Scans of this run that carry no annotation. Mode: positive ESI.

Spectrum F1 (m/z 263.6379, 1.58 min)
227.1162 17
209.1080 5
166.0631 7
143.1223 7
130.0893 6
111.0777 6
110.0764 100
86.1021 21
84.0499 26
83.0664 6

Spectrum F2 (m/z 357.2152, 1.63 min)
240.1387 25
211.1134 18
209.0955 17
197.1327 19
181.1028 28
129.1066 100
102.0604 18
86.1025 29
84.0508 23
70.0710 21

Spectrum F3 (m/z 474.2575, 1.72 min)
231.1011 53
229.1571 18
229.1222 55
213.0920 13
203.1058 100
185.0957 14
183.1167 29
168.0700 20
140.0747 23
102.0604 15

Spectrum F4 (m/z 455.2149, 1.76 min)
440.1252 8
230.1199 13
216.1461 17
215.1420 100
213.0916 7
211.1117 13
183.1157 7
167.0885 10
84.0498 8
70.0714 18

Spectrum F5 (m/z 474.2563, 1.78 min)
231.1011 50
229.1580 12
229.1221 59
203.1064 100
185.0964 15
183.1161 35
168.0689 19
140.0757 20
118.0916 18
102.0602 16

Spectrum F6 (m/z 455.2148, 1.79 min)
241.0846 18
230.1165 17
216.1463 19
215.1412 100
213.0893 14
211.1112 30
183.1160 12
169.1384 10
84.0495 10
70.0718 17

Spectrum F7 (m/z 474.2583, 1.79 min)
231.1019 54
229.1216 58
203.1060 100
185.0965 16
183.1159 38
168.0690 18
140.0751 24
118.0913 19
102.0599 21
84.0503 13

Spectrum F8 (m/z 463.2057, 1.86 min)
245.0791 61
228.0524 10
219.1370 25
217.0862 100
199.0726 10
172.0651 10
130.0544 20
102.0598 39
86.1024 35
84.0493 11

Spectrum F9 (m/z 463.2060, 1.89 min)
245.0803 83
219.1381 30
217.0847 100
199.0756 15
188.0742 15
182.0487 18
130.0531 16
102.0596 38
86.1020 53
84.0503 18

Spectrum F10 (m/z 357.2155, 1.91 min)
258.1468 9
244.1326 9
240.1373 15
147.0827 8
130.1096 12
130.0905 9
129.1075 100
86.1021 11
84.0867 13
84.0500 8

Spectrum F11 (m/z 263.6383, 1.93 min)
227.1185 14
209.1063 7
166.0654 5
156.0807 4
143.1218 8
111.0796 9
110.0765 100
86.1016 10
84.0507 21
70.0712 4

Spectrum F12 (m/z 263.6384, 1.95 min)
227.1172 18
209.1054 5
166.0659 5
143.1242 7
111.0799 6
110.0763 100
93.0491 4
86.1026 15
84.0504 28
70.0706 5

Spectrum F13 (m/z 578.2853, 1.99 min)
514.2891 23
376.1941 41
350.1394 25
332.1298 26
229.1580 100
217.0874 27
215.1430 42
185.0956 27
183.1534 22
129.1085 45

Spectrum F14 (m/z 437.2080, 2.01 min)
207.1166 19
204.1078 9
203.1068 100
157.1380 16
156.0810 34
137.0819 9
136.0805 73
110.0766 34
86.1019 10
70.0712 14

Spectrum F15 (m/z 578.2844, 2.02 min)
376.1919 28
350.1430 19
332.1323 18
229.1575 100
215.1426 15
203.1058 17
188.0736 17
183.1537 20
182.0500 15
129.1072 35

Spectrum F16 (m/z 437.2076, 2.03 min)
207.1177 24
204.1091 8
203.1064 100
157.1387 11
156.0816 29
136.0800 67
129.1056 8
110.0759 28
86.1029 16
70.0714 17

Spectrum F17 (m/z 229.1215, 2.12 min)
183.1184 21
141.1072 30
138.0948 16
116.0753 14
113.1136 15
86.1020 17
85.0452 12
84.0867 11
84.0503 100
72.0870 23

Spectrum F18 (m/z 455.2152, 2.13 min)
230.1181 41
216.1480 18
215.1424 100
213.0900 8
201.1266 8
183.1178 8
169.1379 8
110.0779 9
84.0485 10
70.0717 16

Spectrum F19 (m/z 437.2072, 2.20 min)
207.1173 19
204.1093 11
203.1064 100
188.0753 6
156.0810 31
137.0840 7
136.0805 66
110.0768 20
86.1023 6
70.0714 14

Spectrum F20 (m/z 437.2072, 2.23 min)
207.1169 19
204.1089 9
203.1065 100
188.0756 8
156.0814 34
137.0842 6
136.0803 60
110.0764 20
86.1019 9
70.0719 15

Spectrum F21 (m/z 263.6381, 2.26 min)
227.1171 17
209.1080 5
166.0654 4
143.1223 9
111.0793 6
110.0763 100
93.0503 4
86.1021 15
84.0506 24
83.0655 5

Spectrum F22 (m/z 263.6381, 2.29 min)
227.1169 19
209.1069 5
181.1120 4
166.0661 5
143.1225 9
111.0788 6
110.0761 100
86.1026 15
84.0504 26
83.0667 4

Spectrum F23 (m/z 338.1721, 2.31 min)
286.1540 100
258.1588 81
241.1329 65
199.1115 30
157.1134 20
148.0654 30
130.0544 50
112.0923 36
102.0601 34
84.0503 54

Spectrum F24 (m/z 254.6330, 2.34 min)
227.1180 11
195.1158 11
148.1154 6
120.0857 11
111.0781 7
110.0765 100
93.0504 5
86.1022 9
84.0860 5
84.0506 23

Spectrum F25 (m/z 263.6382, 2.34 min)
227.1171 18
209.1072 6
166.0656 4
156.0814 4
143.1227 8
111.0788 5
110.0764 100
86.1023 13
84.0502 25
83.0661 4

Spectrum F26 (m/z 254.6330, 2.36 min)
227.1167 9
195.1185 5
166.0662 4
143.1231 5
120.0854 7
111.0803 7
110.0763 100
93.0505 4
86.1023 14
84.0506 20

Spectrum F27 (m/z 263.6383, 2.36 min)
227.1178 18
209.1080 5
166.0658 4
156.0816 4
143.1229 8
111.0791 6
110.0765 100
86.1024 11
84.0505 25
83.0667 4

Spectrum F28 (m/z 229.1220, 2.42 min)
183.1171 32
155.1229 9
141.1072 14
138.0955 13
118.0906 7
116.0750 21
110.0781 10
86.1023 15
84.0505 100
72.0875 43

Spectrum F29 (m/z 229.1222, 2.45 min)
183.1162 21
141.1064 12
138.0958 13
118.0914 12
116.0757 12
113.1133 8
86.1030 8
84.0504 100
72.0877 27
70.0715 9

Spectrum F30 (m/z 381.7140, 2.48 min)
240.1380 13
215.1432 22
147.0492 11
137.0842 9
136.0806 100
129.1074 43
120.0860 10
119.0544 14
84.0871 9
84.0506 11

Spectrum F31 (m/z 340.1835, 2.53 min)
323.1504 40
305.1394 28
288.1133 30
266.1291 45
249.1022 23
155.0978 53
147.0815 23
130.0554 18
110.0766 100
70.0719 26

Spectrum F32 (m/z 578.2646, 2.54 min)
428.2177 11
376.1927 11
351.1690 10
328.1182 12
316.1900 11
240.1387 22
229.1588 35
215.1433 53
183.1541 17
129.1076 100

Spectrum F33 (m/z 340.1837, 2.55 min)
323.1505 45
305.1396 34
288.1133 28
266.1292 54
249.1029 27
155.0978 55
147.0815 21
130.0551 17
110.0767 100
70.0722 24

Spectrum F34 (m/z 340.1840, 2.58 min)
323.1506 39
305.1399 32
288.1137 29
266.1292 49
249.1030 26
155.0981 54
147.0818 19
130.0553 17
110.0770 100
70.0721 25

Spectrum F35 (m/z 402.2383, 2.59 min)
232.1346 15
215.1074 9
171.1181 47
157.1023 19
143.1232 21
133.0660 100
129.1076 53
87.0617 6
86.1026 41
72.0880 22

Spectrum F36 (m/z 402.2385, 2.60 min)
232.1345 10
171.1175 48
157.1027 22
143.1232 34
133.0662 100
129.1078 60
110.0771 9
86.1026 55
84.0868 7
72.0877 24

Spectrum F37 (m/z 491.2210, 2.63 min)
263.0744 13
246.0474 9
244.1340 6
230.1624 14
229.1597 100
199.0761 6
183.1548 8
182.0498 64
171.0816 24
70.0723 9

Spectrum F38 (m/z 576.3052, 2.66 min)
500.2414 14
428.2189 18
363.1822 35
315.1726 18
314.1758 100
266.1298 36
235.1237 25
217.1239 67
155.0980 16
110.0771 16

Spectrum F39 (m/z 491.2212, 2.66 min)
427.2232 6
263.0742 14
246.0479 9
230.1628 14
229.1597 100
183.1543 8
183.0532 7
182.0500 67
171.0820 23
70.0722 8

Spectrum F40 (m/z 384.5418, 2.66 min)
363.1826 32
266.1299 63
259.1407 34
249.1031 20
235.1239 27
155.0983 52
110.0771 100
101.0769 22
84.0508 19
70.0721 39

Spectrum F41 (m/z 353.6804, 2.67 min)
175.0941 35
147.1188 52
130.0918 47
129.1080 97
127.0916 100
110.0772 52
104.0592 40
86.1030 56
84.0872 60
84.0508 31

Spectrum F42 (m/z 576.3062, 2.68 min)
500.2417 16
428.2184 15
363.1826 39
315.1734 18
314.1761 100
266.1296 39
235.1240 29
217.1239 71
155.0983 18
110.0771 19

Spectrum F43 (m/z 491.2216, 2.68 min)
427.2238 6
263.0746 13
246.0485 9
230.1629 15
229.1600 100
183.1547 8
183.0535 7
182.0502 66
171.0819 23
70.0723 8

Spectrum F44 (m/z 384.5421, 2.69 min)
363.1829 26
266.1298 60
259.1407 29
244.1708 27
235.1238 24
183.1548 22
155.0984 50
110.0772 100
84.0508 22
70.0723 45

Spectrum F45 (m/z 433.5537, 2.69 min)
413.1653 68
388.1744 100
332.6580 50
310.1474 77
285.1067 82
221.1087 70
217.1236 84
110.0772 86
101.0771 49
70.0725 83

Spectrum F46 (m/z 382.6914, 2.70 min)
314.6572 35
266.1299 56
244.1709 96
217.1366 38
195.0818 41
167.0872 49
155.0984 43
147.1188 36
110.0773 100
70.0724 62

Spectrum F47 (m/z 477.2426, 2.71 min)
249.0957 20
230.1632 13
229.1600 100
214.0585 29
185.0975 6
168.0713 20
157.1029 33
151.0682 36
150.0606 34
70.0722 8

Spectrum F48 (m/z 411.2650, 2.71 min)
214.1313 11
213.1286 100
199.1490 3
183.1548 2
171.1546 11
129.1081 3
116.0766 19
110.0766 3
72.0882 5
70.0721 11

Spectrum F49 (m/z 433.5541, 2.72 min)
413.1656 62
388.1747 83
310.1481 81
285.1068 70
233.1376 69
221.1085 62
217.1235 76
169.1391 64
110.0771 100
70.0719 83

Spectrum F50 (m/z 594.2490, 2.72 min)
530.2507 14
463.1543 21
399.1561 13
348.1270 19
284.1292 16
219.0852 54
202.0587 45
155.0875 26
138.0605 100
132.1079 14

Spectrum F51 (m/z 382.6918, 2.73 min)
244.1712 100
217.1390 38
196.0662 37
195.0821 40
185.0977 19
178.0556 23
167.0874 51
147.1188 40
129.1083 18
70.0724 30

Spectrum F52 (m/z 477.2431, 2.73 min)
249.0959 21
230.1633 13
229.1604 100
214.0589 28
185.0979 7
168.0715 22
157.1030 37
151.0683 38
150.0609 35
70.0720 9

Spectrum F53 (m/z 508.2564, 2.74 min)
508.2574 70
419.2096 24
392.2167 9
391.2145 37
228.1219 7
227.1195 64
209.1089 10
111.0801 6
110.0774 100
86.1030 9

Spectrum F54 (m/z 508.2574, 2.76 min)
508.2578 55
419.2094 19
392.2175 8
391.2148 32
228.1223 7
227.1196 59
209.1091 10
111.0801 7
110.0774 100
86.1032 10

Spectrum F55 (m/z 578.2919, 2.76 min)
514.2942 23
428.2201 18
376.1956 35
350.1441 25
332.1336 26
314.1770 39
312.1972 21
229.1605 100
217.1256 28
185.0978 24

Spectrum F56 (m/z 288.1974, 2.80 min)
175.1137 19
143.1242 7
129.1083 32
118.0924 24
110.0773 5
87.1060 6
86.1031 100
72.0881 11
70.0728 5
69.0772 5

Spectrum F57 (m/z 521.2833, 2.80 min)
314.1765 41
259.0983 17
245.1195 100
244.1358 23
229.1237 30
217.1240 43
201.1294 44
129.1082 67
110.0776 29
70.0725 20

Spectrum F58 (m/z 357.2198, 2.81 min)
226.1246 67
198.1303 28
148.0669 34
130.0562 25
129.1086 100
115.0930 44
86.1033 39
84.0877 36
84.0513 43
70.0724 18

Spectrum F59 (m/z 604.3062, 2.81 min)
604.3066 77
489.2414 82
326.1775 87
261.1296 100
244.1354 79
233.1345 66
227.1086 74
197.1346 69
169.1396 54
136.0818 49

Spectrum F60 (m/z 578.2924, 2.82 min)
428.2201 44
376.1960 35
363.1838 28
332.1344 29
331.1679 30
314.6578 31
314.1772 80
266.1306 29
229.1608 100
217.1268 58

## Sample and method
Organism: Staphylococcus aureus
Instrument: maXis
Preparation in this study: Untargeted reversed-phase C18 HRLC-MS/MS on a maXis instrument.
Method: RP-C18 untargeted LC-MS/MS, maXis
Medium: RPMI
Data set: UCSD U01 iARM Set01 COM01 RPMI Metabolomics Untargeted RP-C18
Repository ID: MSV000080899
